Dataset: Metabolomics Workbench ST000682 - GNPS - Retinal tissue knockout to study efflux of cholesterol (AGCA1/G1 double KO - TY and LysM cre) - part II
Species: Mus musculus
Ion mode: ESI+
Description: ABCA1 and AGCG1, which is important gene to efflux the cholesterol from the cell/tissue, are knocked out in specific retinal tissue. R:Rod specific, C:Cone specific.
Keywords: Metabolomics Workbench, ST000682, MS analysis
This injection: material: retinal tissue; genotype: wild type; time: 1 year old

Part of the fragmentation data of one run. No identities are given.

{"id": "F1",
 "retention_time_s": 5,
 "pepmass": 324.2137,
 "mass_to_charge": [59.0518,115.0760,149.0233,205.0862,279.1703,307.9634,313.1339,313.1517,313.2192,313.2322,324.2126],
 "abundance": [5.7,5.4,100.0,25.1,5.6,3.6,8.1,17.9,3.3,3.1,8.7]}

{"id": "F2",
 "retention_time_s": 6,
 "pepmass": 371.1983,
 "mass_to_charge": [59.0630,149.0216,205.0831,279.0891,279.1845,289.2075,307.2164,313.1410,324.2064,324.2335,324.2515,337.1442,337.2119,371.1962],
 "abundance": [100.0,12.1,17.0,13.2,7.4,7.6,9.8,17.2,10.8,13.6,8.3,9.1,59.2,20.7]}

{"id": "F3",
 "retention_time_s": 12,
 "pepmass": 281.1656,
 "mass_to_charge": [121.0230,122.0258,149.0155,150.0189,151.0206,206.0787,207.0808],
 "abundance": [3.0,3.2,57.0,82.3,100.0,6.4,14.7]}

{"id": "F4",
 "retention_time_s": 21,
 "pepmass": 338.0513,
 "mass_to_charge": [71.0375,132.0767,177.0430,179.0408,338.0508],
 "abundance": [6.0,100.0,46.3,44.4,5.1]}

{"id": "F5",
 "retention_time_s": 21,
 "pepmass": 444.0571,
 "mass_to_charge": [132.0767,165.0762,177.0428,179.0403,265.0215,321.2274,336.0454,338.0524,338.1299,338.1681,338.2121,338.2252,384.8735,388.8691],
 "abundance": [23.8,25.8,100.0,70.2,31.6,24.4,35.6,41.1,16.7,16.7,56.6,22.6,27.3,17.9]}

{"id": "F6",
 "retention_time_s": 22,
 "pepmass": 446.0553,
 "mass_to_charge": [112.8963,114.8906,185.9596,201.9373,225.8587,244.7870,260.7560,301.8796,318.7201,338.2027,338.2291,392.6562,444.1768,444.2486],
 "abundance": [77.1,19.1,23.9,24.5,26.8,23.6,20.0,69.3,25.9,18.9,26.7,100.0,31.8,41.4]}

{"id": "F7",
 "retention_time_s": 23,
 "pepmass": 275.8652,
 "mass_to_charge": [112.8960,142.1592,183.0049,183.0177,188.8297,188.8402,201.9329,242.0798,242.1597,242.2772,275.8627],
 "abundance": [34.9,4.1,19.1,4.7,10.3,3.2,100.0,46.3,14.3,7.2,12.4]}

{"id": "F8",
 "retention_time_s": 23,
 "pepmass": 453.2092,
 "mass_to_charge": [136.9417,138.9383,201.9327,218.9438,220.9406,234.9155,236.9143,268.8282,316.9191,318.7229,318.9184,334.8942,416.8944,453.2083],
 "abundance": [11.6,26.3,7.3,27.4,26.1,14.1,33.1,4.5,21.7,5.1,87.0,5.7,29.3,100.0]}

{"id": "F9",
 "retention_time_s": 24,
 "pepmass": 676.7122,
 "mass_to_charge": [234.9173,284.8053,292.8774,308.8496,316.9221,332.8954,480.7582,496.8994,548.7880,578.7373,578.9026,594.8775,646.7631,676.7155],
 "abundance": [36.8,41.7,30.3,58.8,75.8,33.3,61.5,74.7,35.5,100.0,42.9,47.8,40.9,41.0]}

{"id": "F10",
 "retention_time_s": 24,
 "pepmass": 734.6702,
 "mass_to_charge": [234.9178,292.8750,308.8512,316.9224,332.8935,390.8544,480.7566,488.8302,496.8964,538.7139,578.7401,586.8073,684.7875,734.6761],
 "abundance": [35.6,89.1,67.5,25.9,31.2,22.7,16.4,82.2,15.3,14.8,24.8,100.0,48.4,31.0]}

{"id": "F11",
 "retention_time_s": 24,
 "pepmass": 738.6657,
 "mass_to_charge": [234.9160,292.8774,308.8507,316.9205,332.8955,488.8268,542.7119,578.7354,586.8080,636.6912,640.6882,684.7877,734.6829,738.6645],
 "abundance": [37.8,79.5,64.8,25.4,41.0,74.1,27.6,33.9,100.0,28.1,31.2,58.5,39.4,50.1]}

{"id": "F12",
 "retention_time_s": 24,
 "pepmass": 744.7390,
 "mass_to_charge": [234.9167,292.8770,294.8719,308.8495,332.8946,466.7834,488.8362,548.7808,564.7620,586.8105,646.7618,734.6902,738.6661,744.7372],
 "abundance": [49.0,100.0,71.2,62.8,51.3,63.5,54.8,45.3,53.0,63.6,49.2,39.6,61.1,71.1]}

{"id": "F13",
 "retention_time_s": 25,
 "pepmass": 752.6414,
 "mass_to_charge": [286.8060,292.8775,294.8738,308.8507,310.8477,458.7099,466.7818,548.7889,556.6928,564.7670,586.8083,654.6646,744.7437,752.6473],
 "abundance": [45.4,84.2,96.7,61.7,43.6,42.2,51.0,50.7,87.9,54.4,52.5,45.6,100.0,68.8]}

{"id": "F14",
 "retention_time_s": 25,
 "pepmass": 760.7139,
 "mass_to_charge": [234.9170,286.8049,292.8754,294.8735,308.8502,310.8499,466.7832,482.7543,556.6923,564.7630,580.7349,662.7336,752.6465,760.7215],
 "abundance": [26.5,34.2,48.5,49.6,48.5,44.6,57.1,24.1,47.6,70.8,51.3,26.7,23.5,100.0]}

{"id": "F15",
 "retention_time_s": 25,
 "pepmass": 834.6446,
 "mass_to_charge": [234.9172,286.8052,292.8781,294.8730,308.8504,310.8460,332.8932,466.7839,556.6898,564.7551,580.7392,662.7427,760.7164,834.6506],
 "abundance": [36.7,37.4,68.7,55.8,58.7,47.9,36.2,77.6,54.8,100.0,40.4,53.8,97.8,74.6]}

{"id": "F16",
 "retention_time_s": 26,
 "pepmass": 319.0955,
 "mass_to_charge": [122.9257,136.9406,138.9388,218.9434,220.8999,220.9405,234.9171,236.9147,295.0115,300.9474,301.1414,316.9217,317.1163,319.0963],
 "abundance": [1.8,26.0,34.8,37.9,2.6,13.5,13.4,8.5,2.4,2.0,2.1,15.0,33.5,100.0]}

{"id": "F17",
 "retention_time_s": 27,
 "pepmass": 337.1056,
 "mass_to_charge": [136.9398,138.9383,140.9380,234.9179,236.9168,238.9139,319.0945,332.8947,337.1053],
 "abundance": [20.9,13.5,4.1,100.0,7.2,5.4,15.9,22.0,51.2]}

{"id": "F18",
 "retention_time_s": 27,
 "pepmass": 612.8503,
 "mass_to_charge": [136.9404,176.8752,218.9415,234.9163,236.9161,316.9222,318.9209,332.8933,334.8958,414.8971,429.2188,512.8745,514.8786,610.8535],
 "abundance": [11.2,6.4,11.5,31.8,8.0,21.7,4.5,22.7,6.9,16.4,100.0,20.3,8.0,11.2]}

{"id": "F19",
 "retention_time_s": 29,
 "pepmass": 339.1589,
 "mass_to_charge": [277.0815,283.0926,283.1331,315.0838,315.1577],
 "abundance": [100.0,10.2,12.6,56.5,7.2]}

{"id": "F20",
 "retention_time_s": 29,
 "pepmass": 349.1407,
 "mass_to_charge": [136.9393,209.0535,237.0283,267.1124,277.0837,283.0993,283.1321,315.0867,315.1572,339.0662,339.1190,339.1573,339.2010,349.1389],
 "abundance": [7.0,5.9,5.7,7.0,100.0,12.3,17.5,57.8,10.0,5.6,46.9,38.3,8.1,29.0]}

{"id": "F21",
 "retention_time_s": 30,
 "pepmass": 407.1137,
 "mass_to_charge": [121.0651,147.0646,267.1245,385.1576,387.1797,404.2080],
 "abundance": [4.0,3.7,14.6,3.2,100.0,18.5]}

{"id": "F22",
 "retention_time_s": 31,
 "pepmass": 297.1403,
 "mass_to_charge": [59.0636,121.0285,133.0649,135.0806,147.0632,149.0245,150.0247,151.0265,163.0745,239.1279,263.2030,281.1350,297.1443],
 "abundance": [16.7,3.2,46.0,14.7,5.7,29.5,29.1,21.9,100.0,75.8,3.4,59.9,56.2]}

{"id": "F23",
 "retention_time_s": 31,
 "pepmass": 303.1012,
 "mass_to_charge": [133.0661,138.9408,149.0235,150.0274,151.0325,163.0756,239.1264,281.1147,281.1381,281.1642,297.1128,297.1477,297.1944,303.1029],
 "abundance": [34.8,45.0,24.0,22.5,20.5,72.5,100.0,20.9,47.4,26.8,71.6,32.7,28.7,95.8]}

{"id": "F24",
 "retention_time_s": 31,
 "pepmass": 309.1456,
 "mass_to_charge": [135.0824,138.9366,163.0761,239.1265,281.1417,281.1836,286.2094,297.0987,297.1252,297.1516,303.0970,303.1258,303.1846,309.1476],
 "abundance": [11.9,12.0,18.8,40.2,24.3,15.0,17.3,15.4,32.7,51.1,62.5,100.0,13.3,77.2]}

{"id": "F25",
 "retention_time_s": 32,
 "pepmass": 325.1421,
 "mass_to_charge": [209.1180,281.1375,293.2106,297.1489,303.1043,303.1355,309.1088,309.1414,309.1672,309.1929,311.1261,311.1447,311.1625,325.1409],
 "abundance": [23.4,13.4,15.4,28.0,28.5,22.6,20.4,52.0,12.7,24.4,58.3,23.1,50.5,100.0]}

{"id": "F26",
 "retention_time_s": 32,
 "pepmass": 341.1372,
 "mass_to_charge": [174.9928,281.1363,309.1476,309.1761,311.1247,311.1728,325.1034,325.1463,325.2473,327.0816,327.1241,327.1595,327.1945,341.1342],
 "abundance": [23.1,28.2,25.3,22.2,50.6,47.1,21.3,65.2,34.1,39.8,59.4,82.3,21.4,100.0]}

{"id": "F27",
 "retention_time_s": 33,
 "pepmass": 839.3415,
 "mass_to_charge": [387.1809,425.1364,453.1668,839.3419],
 "abundance": [3.4,30.0,100.0,17.1]}

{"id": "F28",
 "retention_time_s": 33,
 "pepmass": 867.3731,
 "mass_to_charge": [451.7296,453.1669,454.0578,454.2531,454.3948,454.7222,454.8823,455.0629,867.3727],
 "abundance": [6.9,100.0,26.3,5.5,30.1,25.6,22.2,11.8,34.7]}

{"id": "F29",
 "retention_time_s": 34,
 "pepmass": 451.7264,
 "mass_to_charge": [133.0647,151.0780,229.0044,279.1242,297.1348,399.1697,413.1917,415.2029,418.2227,431.2107,435.1859,435.2587,443.2349,448.2349],
 "abundance": [93.8,4.3,6.0,18.0,100.0,5.1,3.8,15.1,57.6,37.8,3.9,3.8,80.1,11.3]}

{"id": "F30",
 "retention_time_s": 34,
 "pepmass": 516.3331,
 "mass_to_charge": [102.1279,453.1679,516.3311],
 "abundance": [11.6,100.0,11.5]}

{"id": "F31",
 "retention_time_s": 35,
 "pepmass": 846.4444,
 "mass_to_charge": [119.0855,135.0804,281.1386,295.1179,397.2016,415.2114,432.2383,846.4439],
 "abundance": [14.2,5.9,16.3,4.9,5.4,100.0,55.3,39.4]}

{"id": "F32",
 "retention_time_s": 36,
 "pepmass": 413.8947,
 "mass_to_charge": [119.0859,133.0628,145.1030,157.1040,159.1156,277.2124,277.2232,294.9380,295.1270,295.1461,295.1842,295.2018,295.2448,397.2002],
 "abundance": [16.4,19.3,5.6,4.2,5.0,11.4,6.0,5.3,10.8,4.9,7.1,5.3,7.9,100.0]}

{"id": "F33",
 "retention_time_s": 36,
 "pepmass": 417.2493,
 "mass_to_charge": [117.0702,119.0864,120.0898,121.0930,133.0645,135.0802,415.2144],
 "abundance": [4.3,100.0,34.9,9.7,3.5,9.7,29.4]}

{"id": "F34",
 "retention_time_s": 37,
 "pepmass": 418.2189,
 "mass_to_charge": [119.0862,120.0898,121.0927,122.0969,134.0693,135.0801,136.0863,137.0863,281.1382,282.1436,283.1468,297.1255,415.2158,418.2235],
 "abundance": [100.0,92.4,32.9,4.4,5.2,18.8,12.4,7.9,4.0,6.9,7.9,4.4,82.0,61.8]}

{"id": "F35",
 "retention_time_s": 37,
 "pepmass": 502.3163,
 "mass_to_charge": [88.1136,437.1902,473.2662,488.3013,502.3166],
 "abundance": [62.4,8.7,47.4,10.3,100.0]}

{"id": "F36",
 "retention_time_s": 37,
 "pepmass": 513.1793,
 "mass_to_charge": [437.1969,471.1693,473.2643,488.3057,502.3190,513.1815],
 "abundance": [4.2,3.7,24.4,3.7,100.0,24.8]}

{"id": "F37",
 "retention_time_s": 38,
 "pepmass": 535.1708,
 "mass_to_charge": [437.1921,453.1695,471.1718,473.2627,502.3153,513.1831,514.1854,514.3198,535.1697],
 "abundance": [4.6,100.0,4.5,16.9,77.5,32.2,17.0,14.7,7.9]}

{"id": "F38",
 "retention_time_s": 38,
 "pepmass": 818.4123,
 "mass_to_charge": [119.0865,281.1395,387.1891,404.2116,415.2130,432.2395,453.1689,473.2679,502.3158,513.1842,514.1830,514.3187,535.1647,818.4177],
 "abundance": [14.4,5.6,25.1,12.6,100.0,66.8,78.5,7.5,33.9,15.6,6.9,7.7,8.1,32.2]}

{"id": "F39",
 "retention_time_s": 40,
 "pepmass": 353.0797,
 "mass_to_charge": [149.0595,315.1218,332.1509,353.0793],
 "abundance": [100.0,24.6,6.2,86.4]}

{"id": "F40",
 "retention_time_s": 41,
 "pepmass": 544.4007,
 "mass_to_charge": [89.0611,129.1018,130.0987,130.1587,133.0865,177.1126,201.1806,309.1872,341.1694,415.2607,527.2861,527.3510,527.3843,544.4025],
 "abundance": [5.7,29.5,12.9,24.1,21.8,10.9,4.0,3.5,13.9,24.5,5.2,11.7,20.2,100.0]}

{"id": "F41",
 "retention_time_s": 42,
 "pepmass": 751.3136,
 "mass_to_charge": [337.1055,341.1658,415.2553,437.1942,453.1685,527.3714,544.4061,751.3100],
 "abundance": [12.4,3.9,3.8,100.0,9.2,9.8,28.1,12.6]}

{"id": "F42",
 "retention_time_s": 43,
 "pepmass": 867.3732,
 "mass_to_charge": [451.7304,453.1672,454.0578,454.0762,454.2542,454.3954,454.7212,454.8827,455.0635,867.3721],
 "abundance": [6.8,100.0,13.8,7.1,8.3,29.6,47.4,22.3,11.7,34.4]}

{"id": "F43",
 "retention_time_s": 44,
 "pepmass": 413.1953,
 "mass_to_charge": [133.0649,175.0158,231.0784,275.0689,279.1220,331.1311,387.1945,404.2220,413.1971],
 "abundance": [6.8,31.2,4.7,8.8,3.0,90.1,100.0,5.5,3.1]}

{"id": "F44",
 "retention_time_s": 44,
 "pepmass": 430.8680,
 "mass_to_charge": [133.0647,175.0152,227.0435,231.0755,275.0696,279.1261,331.1316,387.1925,404.2213,413.1981],
 "abundance": [10.5,14.8,3.8,3.7,6.0,5.4,76.1,100.0,6.1,5.9]}

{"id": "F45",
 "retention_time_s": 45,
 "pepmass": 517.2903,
 "mass_to_charge": [102.1290,453.1685,483.3513,500.2837,500.3806],
 "abundance": [6.7,100.0,8.2,4.4,23.1]}

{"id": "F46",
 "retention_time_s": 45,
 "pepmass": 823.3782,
 "mass_to_charge": [409.1754,437.1952,453.1679,455.1685,517.3350,823.3822],
 "abundance": [12.3,100.0,12.5,4.0,4.7,43.9]}

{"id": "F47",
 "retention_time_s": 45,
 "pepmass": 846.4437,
 "mass_to_charge": [119.0859,135.0806,281.1389,397.2015,415.2117,432.2385,437.1961,823.3839,846.4438],
 "abundance": [10.7,3.9,11.8,3.0,100.0,47.3,4.0,3.3,34.2]}

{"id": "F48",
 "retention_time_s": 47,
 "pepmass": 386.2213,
 "mass_to_charge": [83.0510,149.0233,175.0156,227.0476,257.0595,313.1213,369.1839],
 "abundance": [5.1,6.3,4.9,3.3,10.1,91.0,100.0]}

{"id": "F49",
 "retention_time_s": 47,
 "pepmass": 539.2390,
 "mass_to_charge": [415.2134,439.3274,456.1712,456.2852,456.3505,539.2426],
 "abundance": [12.1,5.2,100.0,4.4,5.5,40.6]}

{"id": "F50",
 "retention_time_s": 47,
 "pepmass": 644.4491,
 "mass_to_charge": [230.2483,415.2128,439.3248,456.1722,456.2764,456.3549,539.2416,644.4488],
 "abundance": [100.0,10.1,3.2,72.9,5.9,3.8,50.0,32.7]}

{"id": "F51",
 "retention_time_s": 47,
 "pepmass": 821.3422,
 "mass_to_charge": [230.2486,407.1370,407.1810,415.2115,435.1725,437.1926,453.1686,456.1701,539.2418,644.4598,821.3445],
 "abundance": [76.0,19.1,7.2,5.3,3.3,11.4,100.0,36.9,30.2,20.3,11.2]}

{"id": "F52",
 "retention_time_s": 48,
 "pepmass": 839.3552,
 "mass_to_charge": [230.2481,407.1379,425.1498,437.1932,453.1685,456.1696,539.2411,821.3540,839.3540],
 "abundance": [4.9,4.7,27.3,4.0,100.0,4.5,4.2,3.2,19.4]}

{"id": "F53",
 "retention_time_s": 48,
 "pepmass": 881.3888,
 "mass_to_charge": [425.1508,453.1693,467.1860,839.3541,881.3852],
 "abundance": [31.2,100.0,50.4,20.6,10.2]}

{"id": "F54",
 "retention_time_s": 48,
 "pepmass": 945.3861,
 "mass_to_charge": [425.1480,453.1694,467.1838,530.2121,531.1672,839.3610,881.3922,945.3790],
 "abundance": [19.7,90.1,96.3,3.2,100.0,18.1,13.5,21.3]}

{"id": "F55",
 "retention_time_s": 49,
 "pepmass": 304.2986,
 "mass_to_charge": [212.2386,242.2484,274.2747,290.2704,304.2998],
 "abundance": [11.1,25.9,15.9,100.0,17.6]}

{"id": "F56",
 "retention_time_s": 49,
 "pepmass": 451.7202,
 "mass_to_charge": [212.2365,242.2467,269.2041,272.2541,274.2749,290.2679,304.2148,304.3006],
 "abundance": [15.0,26.4,3.3,3.5,19.5,100.0,3.4,41.6]}

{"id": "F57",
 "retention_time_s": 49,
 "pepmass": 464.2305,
 "mass_to_charge": [135.0803,147.1162,165.0308,242.2455,274.2719,290.2685,304.3011,353.1882,391.1450,415.2119,443.2062,443.2401,447.2057,460.2684],
 "abundance": [6.7,5.4,7.8,6.9,5.3,28.2,10.5,12.0,7.0,25.0,5.2,10.7,100.0,33.4]}

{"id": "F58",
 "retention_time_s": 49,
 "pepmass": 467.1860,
 "mass_to_charge": [165.0323,290.2697,297.1244,304.3005,353.1859,391.1419,415.2148,443.2177,447.2052,460.2685,464.2261,464.3112,467.1828],
 "abundance": [7.4,12.3,4.4,5.0,14.7,7.5,15.1,8.9,100.0,17.6,4.7,4.3,83.6]}

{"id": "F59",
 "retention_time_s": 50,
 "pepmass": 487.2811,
 "mass_to_charge": [59.0623,242.2432,290.2712,304.2995,353.1899,391.1464,415.2104,447.2047,460.2699,464.2277,464.3004,467.1813,487.2772],
 "abundance": [13.8,3.1,6.0,3.6,10.6,6.0,8.0,63.5,15.2,4.1,4.2,100.0,30.3]}

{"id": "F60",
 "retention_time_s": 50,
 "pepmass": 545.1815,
 "mass_to_charge": [331.1322,377.0909,387.1940,393.0870,395.0993,433.1554,449.1460,451.1652,489.1220,507.2303,524.2589,545.1827],
 "abundance": [14.1,6.4,10.4,9.8,20.7,8.7,32.1,100.0,34.4,3.7,12.3,29.1]}

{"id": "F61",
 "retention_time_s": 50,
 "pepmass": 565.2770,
 "mass_to_charge": [59.0628,331.1291,387.1960,393.0963,395.1043,433.1556,449.1503,451.1649,489.1180,507.2205,509.2242,524.2574,545.1801,565.2796],
 "abundance": [11.1,10.1,9.3,8.9,17.8,8.6,26.9,100.0,90.3,4.9,8.3,10.7,53.6,72.1]}

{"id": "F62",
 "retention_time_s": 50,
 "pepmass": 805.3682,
 "mass_to_charge": [331.1340,391.1713,395.0995,437.1927,449.1501,451.1652,489.1190,545.1826,565.2811,805.3710],
 "abundance": [3.1,9.5,4.6,100.0,9.2,30.1,27.7,15.3,37.5,26.0]}

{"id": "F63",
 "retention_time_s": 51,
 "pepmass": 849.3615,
 "mass_to_charge": [391.1721,415.2118,416.2105,417.2145,418.2186,435.1601,437.1934,451.1643,453.1677,489.1208,545.1827,565.2731,805.3701,849.3638],
 "abundance": [6.0,4.6,10.1,12.1,4.8,72.1,100.0,12.5,7.8,11.2,8.2,20.4,22.9,23.4]}

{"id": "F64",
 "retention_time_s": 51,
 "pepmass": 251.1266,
 "mass_to_charge": [133.0649,149.0231,177.0518,212.2380,230.2471,251.1271],
 "abundance": [79.2,21.0,6.4,7.1,100.0,11.0]}

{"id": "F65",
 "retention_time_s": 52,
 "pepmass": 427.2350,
 "mass_to_charge": [59.0625,119.0858,133.0887,135.0793,230.2547,247.1323,263.1288,283.1739,397.2002,409.2704,409.3266,414.2251,414.3294,427.2362],
 "abundance": [50.4,4.2,3.3,3.8,4.8,4.0,29.0,5.6,100.0,3.2,7.7,32.5,3.9,50.0]}

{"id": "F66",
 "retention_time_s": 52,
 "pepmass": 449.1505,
 "mass_to_charge": [261.1095,337.0250,393.0850,397.2019,414.2203,418.2199,427.2395,435.1576,439.1979,449.1505],
 "abundance": [4.8,11.2,40.2,10.0,3.2,7.9,8.5,100.0,82.9,27.2]}

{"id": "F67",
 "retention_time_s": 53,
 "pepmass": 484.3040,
 "mass_to_charge": [88.1136,331.1305,337.0244,377.0905,387.1931,393.0858,395.0987,433.1567,435.1601,439.2026,449.1541,451.1587,451.2934,484.3075],
 "abundance": [31.2,16.7,8.4,9.3,7.5,25.4,17.2,7.0,35.3,25.1,17.4,100.0,15.3,38.8]}

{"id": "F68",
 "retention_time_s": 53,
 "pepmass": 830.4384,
 "mass_to_charge": [119.0860,331.1315,393.0825,395.1027,399.1987,415.2110,416.2227,432.2385,435.1549,439.2061,449.1448,451.1638,451.2933,484.3075],
 "abundance": [19.2,18.0,21.0,21.7,66.5,84.5,58.0,32.9,42.8,39.9,26.9,100.0,13.7,81.2]}

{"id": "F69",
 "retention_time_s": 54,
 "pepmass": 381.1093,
 "mass_to_charge": [163.0750,343.1554,365.1368,381.1107],
 "abundance": [12.8,6.9,94.8,100.0]}

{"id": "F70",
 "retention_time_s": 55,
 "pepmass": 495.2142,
 "mass_to_charge": [434.2600,453.1692,461.2270,478.3241,495.2166],
 "abundance": [5.8,14.4,3.1,100.0,52.0]}

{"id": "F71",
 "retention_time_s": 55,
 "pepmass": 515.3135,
 "mass_to_charge": [59.0634,434.2631,435.1564,453.1715,461.2214,478.3239,495.2174,515.3136],
 "abundance": [22.8,4.9,4.5,11.4,2.9,84.7,96.4,100.0]}

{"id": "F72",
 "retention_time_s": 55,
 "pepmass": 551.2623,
 "mass_to_charge": [59.0625,434.2685,435.1652,453.1674,473.1452,478.3236,495.2111,515.2018,515.3146,515.4078,551.2645],
 "abundance": [3.6,3.3,3.3,12.8,4.3,53.3,58.2,7.7,100.0,5.0,15.5]}

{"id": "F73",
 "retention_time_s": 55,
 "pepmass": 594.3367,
 "mass_to_charge": [88.1129,453.1709,473.1368,478.3230,495.2166,515.1974,515.3111,551.2665,551.3324,563.1589,563.2676,563.3354,563.3741,594.3336],
 "abundance": [14.1,11.3,4.7,39.8,43.6,6.1,75.3,27.9,3.1,3.3,39.9,5.0,7.6,100.0]}

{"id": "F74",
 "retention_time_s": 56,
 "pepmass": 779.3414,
 "mass_to_charge": [365.1367,381.1111,437.1477,437.1943,453.1686,478.3258,495.2157,515.3117,538.2698,551.2663,563.2708,563.3759,594.3278,779.3410],
 "abundance": [90.3,14.2,6.0,100.0,4.8,12.5,13.2,26.0,3.4,7.4,11.9,5.5,53.9,26.0]}

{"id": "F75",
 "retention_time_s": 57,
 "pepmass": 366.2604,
 "mass_to_charge": [88.1132,187.0009,243.0635,245.2292,263.2351,279.0927,281.2479,299.1294,299.1622,299.2209,299.2592,349.2682,366.2634],
 "abundance": [100.0,6.1,3.2,4.7,6.4,5.8,6.3,3.2,5.8,8.3,55.6,3.3,22.2]}

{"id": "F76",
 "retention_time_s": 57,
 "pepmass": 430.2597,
 "mass_to_charge": [88.1129,115.0761,133.0655,279.1241,299.2621,366.1413,366.2616,413.1982,430.2569],
 "abundance": [62.7,4.4,16.8,8.1,4.6,100.0,6.5,12.4,40.2]}

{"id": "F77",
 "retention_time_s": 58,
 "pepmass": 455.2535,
 "mass_to_charge": [59.0630,133.0647,263.1277,279.1241,366.1400,366.2586,395.1879,413.1987,430.2583,455.2561],
 "abundance": [32.0,1.3,1.0,3.3,14.5,1.3,1.5,7.7,20.6,100.0]}

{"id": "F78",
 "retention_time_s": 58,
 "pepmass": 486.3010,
 "mass_to_charge": [88.1131,430.2548,455.1651,455.2551,469.2569,486.3002],
 "abundance": [18.5,4.9,92.9,100.0,5.5,48.8]}

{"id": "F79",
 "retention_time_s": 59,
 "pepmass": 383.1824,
 "mass_to_charge": [175.1503,245.2287,253.2485,256.2613,263.2374,274.2742,281.2476,299.2588,301.1431,316.2885],
 "abundance": [3.3,4.0,3.3,5.3,7.7,88.7,8.8,100.0,6.2,4.1]}

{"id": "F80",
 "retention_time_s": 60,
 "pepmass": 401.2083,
 "mass_to_charge": [59.0628,88.1127,89.1159,133.0644,134.0676,187.1114,188.1147,251.1286,274.2754,299.2593,383.1128,383.3311,385.2047,401.2088],
 "abundance": [100.0,16.9,4.4,31.2,5.6,7.3,7.9,29.0,11.8,17.8,7.0,10.3,8.5,50.7]}

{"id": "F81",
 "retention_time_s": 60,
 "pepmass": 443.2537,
 "mass_to_charge": [59.0625,401.2101,407.1817,407.2750,443.2540],
 "abundance": [14.7,16.0,100.0,4.2,16.7]}

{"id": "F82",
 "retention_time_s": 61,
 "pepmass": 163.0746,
 "mass_to_charge": [50.0170,51.0251,53.0417,77.0372,81.0352,95.0503,105.0341,163.0743],
 "abundance": [13.5,16.9,39.5,5.0,6.9,3.7,80.1,100.0]}

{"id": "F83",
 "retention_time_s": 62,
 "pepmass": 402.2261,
 "mass_to_charge": [59.0625,133.0643,235.1340,251.1273,351.0992,385.1988,402.2234],
 "abundance": [3.1,41.6,7.2,15.2,100.0,6.3,4.7]}

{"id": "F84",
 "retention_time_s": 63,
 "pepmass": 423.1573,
 "mass_to_charge": [133.0650,235.1328,251.1274,351.1007,353.2638,367.1925,385.2014,402.2148,402.2596,402.2889,402.3460,423.1596],
 "abundance": [32.7,15.7,34.7,100.0,3.1,5.0,14.2,9.3,4.7,4.2,5.0,42.9]}

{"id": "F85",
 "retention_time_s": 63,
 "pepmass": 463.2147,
 "mass_to_charge": [59.0627,235.1287,251.1261,351.0991,385.1998,402.2156,402.2987,406.1603,423.1551,423.2083,423.2315,423.2861,423.3320,463.2098],
 "abundance": [6.2,7.8,28.9,100.0,11.1,10.0,6.1,5.5,78.1,10.4,6.8,12.2,7.8,27.5]}

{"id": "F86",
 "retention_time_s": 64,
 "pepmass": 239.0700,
 "mass_to_charge": [91.0556,119.0843,123.0813,127.0496,128.0376,135.0425,135.1106,163.0769,163.0900,179.1035,191.1819,219.1474,220.1216,235.1678],
 "abundance": [3.8,11.4,5.0,13.2,5.1,4.6,3.5,8.9,6.4,20.7,8.3,4.4,4.4,100.0]}

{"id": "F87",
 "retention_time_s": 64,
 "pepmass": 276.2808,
 "mass_to_charge": [149.1330,155.0465,163.0763,179.1059,197.1093,207.1785,211.1083,234.1826,235.1670,239.1397,245.1745,259.1905,267.1718,276.2774],
 "abundance": [6.0,49.4,7.2,6.3,9.8,5.8,45.4,8.7,32.4,10.3,5.9,13.6,67.3,100.0]}

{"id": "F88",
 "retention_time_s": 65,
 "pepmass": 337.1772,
 "mass_to_charge": [59.0630,133.0669,159.1165,187.1085,207.1748,235.1710,256.2637,267.1801,276.2828,284.2219,300.2945,318.1175,318.3013,321.2411],
 "abundance": [73.9,11.3,3.5,5.5,8.2,5.7,26.7,7.3,7.8,3.1,4.4,7.7,100.0,69.0]}

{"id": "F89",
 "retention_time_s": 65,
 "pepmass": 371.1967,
 "mass_to_charge": [59.0629,133.0652,159.1164,185.1328,256.2682,276.2798,318.3016,321.2421,337.1319,337.2159,371.1966],
 "abundance": [100.0,5.1,3.3,3.5,9.8,4.0,46.5,40.9,3.4,23.8,18.0]}

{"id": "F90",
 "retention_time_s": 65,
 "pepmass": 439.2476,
 "mass_to_charge": [119.0852,157.1008,159.0795,173.1315,215.1429,219.1362,261.1109,313.1182,318.2992,321.2405,337.2115,369.1843,371.1977,386.2120],
 "abundance": [41.7,9.1,21.3,12.0,45.5,25.7,13.0,100.0,28.5,22.6,18.1,29.9,19.6,42.7]}

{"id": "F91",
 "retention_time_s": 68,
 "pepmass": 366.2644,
 "mass_to_charge": [88.1130,300.2609,301.1432,313.1492,317.1167,335.1248,366.2646],
 "abundance": [100.0,6.2,12.2,4.6,25.7,33.6,6.6]}
